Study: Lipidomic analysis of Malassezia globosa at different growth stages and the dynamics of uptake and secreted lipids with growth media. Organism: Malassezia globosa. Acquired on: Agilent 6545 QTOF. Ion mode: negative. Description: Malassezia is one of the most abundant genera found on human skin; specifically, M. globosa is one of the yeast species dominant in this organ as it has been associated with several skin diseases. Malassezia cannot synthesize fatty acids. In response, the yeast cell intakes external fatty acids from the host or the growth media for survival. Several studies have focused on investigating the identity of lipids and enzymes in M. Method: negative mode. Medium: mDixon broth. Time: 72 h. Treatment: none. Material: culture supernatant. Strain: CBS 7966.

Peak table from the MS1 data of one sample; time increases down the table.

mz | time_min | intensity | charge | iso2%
119.025 | 0.07 | 1.7e3 | - | -
134.036 | 0.11 | 1.0e3 | - | -
175.022 | 0.14 | 1.1e3 | - | -
132.879 | 0.15 | 9.5e2 | - | -
160.842 | 0.16 | 9.6e2 | - | -
116.026 | 0.17 | 1.8e3 | - | -
105.017 | 0.18 | 1.3e3 | - | -
134.877 | 0.20 | 9.8e2 | - | -
146.965 | 0.22 | 9.8e2 | - | -
138.860 | 0.26 | 1.0e3 | - | -
130.017 | 0.28 | 1.6e3 | - | -
264.966 | 0.29 | 9.8e2 | - | -
107.013 | 0.31 | 9.4e2 | - | -
109.041 | 0.38 | 1.3e3 | - | -
205.014 | 0.39 | 2.1e3 | - | -
104.997 | 0.41 | 9.4e2 | - | -
178.018 | 0.41 | 1.1e3 | - | -
130.996 | 0.41 | 9.5e2 | - | -
220.027 | 0.45 | 1.4e3 | - | -
203.016 | 0.46 | 1.7e3 | - | -
136.052 | 0.46 | 9.3e2 | - | -
171.832 | 0.47 | 2.0e3 | - | -
177.016 | 0.47 | 1.6e3 | - | -
135.005 | 0.48 | 1.4e3 | - | -
152.019 | 0.48 | 9.9e2 | - | -
131.014 | 0.50 | 2.4e3 | - | -
109.041 | 0.51 | 1.7e3 | - | -
138.859 | 0.54 | 9.4e2 | - | -
157.016 | 0.57 | 1.0e3 | - | -
203.017 | 0.58 | 1.2e3 | - | -
161.004 | 0.59 | 1.1e3 | - | -
134.008 | 0.60 | 1.1e3 | - | -
130.996 | 0.61 | 1.0e3 | - | -
255.234 | 0.63 | 9.7e2 | - | -
146.908 | 0.64 | 9.5e2 | - | -
216.935 | 0.66 | 1.6e3 | - | -
218.932 | 0.66 | 1.3e3 | - | -
957.968 | 0.67 | 1.0e3 | - | -
1233.672 | 0.67 | 9.9e2 | - | -
1146.624 | 0.67 | 9.7e2 | - | -
133.041 | 0.67 | 9.6e2 | - | -
1001.539 | 0.67 | 2.1e3 | - | -
116.025 | 0.67 | 1.8e3 | - | -
1485.829 | 0.67 | 1.8e3 | - | -
1101.592 | 0.67 | 1.6e3 | 1 | -
1277.696 | 0.67 | 1.4e3 | - | -
1529.854 | 0.67 | 1.4e3 | 1 | -
1013.539 | 0.67 | 1.2e3 | 1 | -
180.973 | 0.67 | 1.1e3 | - | -
1321.720 | 0.67 | 1.0e3 | 1 | 52
316.947 | 0.67 | 9.9e2 | - | -
1189.645 | 0.68 | 1.2e3 | 1 | -
643.319 | 0.68 | 1.2e3 | - | -
1057.565 | 0.68 | 1.2e3 | 1 | -
957.515 | 0.68 | 1.1e3 | 1 | -
599.293 | 0.68 | 1.0e3 | - | -
1205.639 | 0.68 | 9.7e2 | 1 | -
157.871 | 0.68 | 2.2e3 | - | -
668.897 | 0.68 | 2.2e3 | 1 | 37
182.988 | 0.68 | 1.7e3 | - | -
675.346 | 0.68 | 1.7e3 | 1 | -
622.946 | 0.68 | 1.6e3 | - | -
1145.619 | 0.68 | 1.6e3 | - | -
754.863 | 0.68 | 1.5e3 | 1 | 45
608.931 | 0.68 | 1.5e3 | 1 | 36
774.906 | 0.68 | 1.2e3 | 1 | -
728.863 | 0.68 | 1.1e3 | 1 | -
731.371 | 0.68 | 1.1e3 | - | -
846.893 | 0.68 | 1.0e3 | 1 | 92
574.963 | 0.68 | 9.7e2 | - | -
182.979 | 0.69 | 1.7e3 | - | -
719.372 | 0.69 | 1.6e3 | 1 | -
742.879 | 0.69 | 1.3e3 | 1 | 48
940.884 | 0.69 | 1.3e3 | 1 | -
1002.543 | 0.69 | 1.3e3 | 1 | -
274.972 | 0.69 | 1.2e3 | - | -
938.885 | 0.69 | 1.1e3 | 1 | -
834.873 | 0.69 | 1.1e3 | 1 | 57
851.451 | 0.69 | 1.1e3 | 1 | -
119.025 | 0.69 | 1.1e3 | - | -
878.918 | 0.69 | 1.0e3 | - | -
1486.833 | 0.69 | 9.4e2 | 1 | -
311.169 | 0.69 | 2.2e3 | - | -
215.005 | 0.69 | 2.2e3 | - | -
682.913 | 0.69 | 1.9e3 | 1 | 52
339.201 | 0.69 | 1.7e3 | - | -
199.023 | 0.69 | 1.6e3 | - | -
763.399 | 0.69 | 1.6e3 | 1 | -
768.878 | 0.69 | 1.4e3 | 1 | 53
334.939 | 0.69 | 1.3e3 | - | -
892.934 | 0.69 | 1.1e3 | - | -
662.870 | 0.69 | 1.1e3 | 1 | 65
680.882 | 0.69 | 1.0e3 | - | -
588.978 | 0.69 | 9.8e2 | - | -
121.041 | 0.69 | 9.3e2 | - | -
107.025 | 0.70 | 2.1e3 | - | -
807.425 | 0.70 | 1.4e3 | 1 | -
229.021 | 0.71 | 1.1e3 | - | -
952.899 | 0.71 | 9.4e2 | 1 | -
131.035 | 0.71 | 1.1e3 | - | -
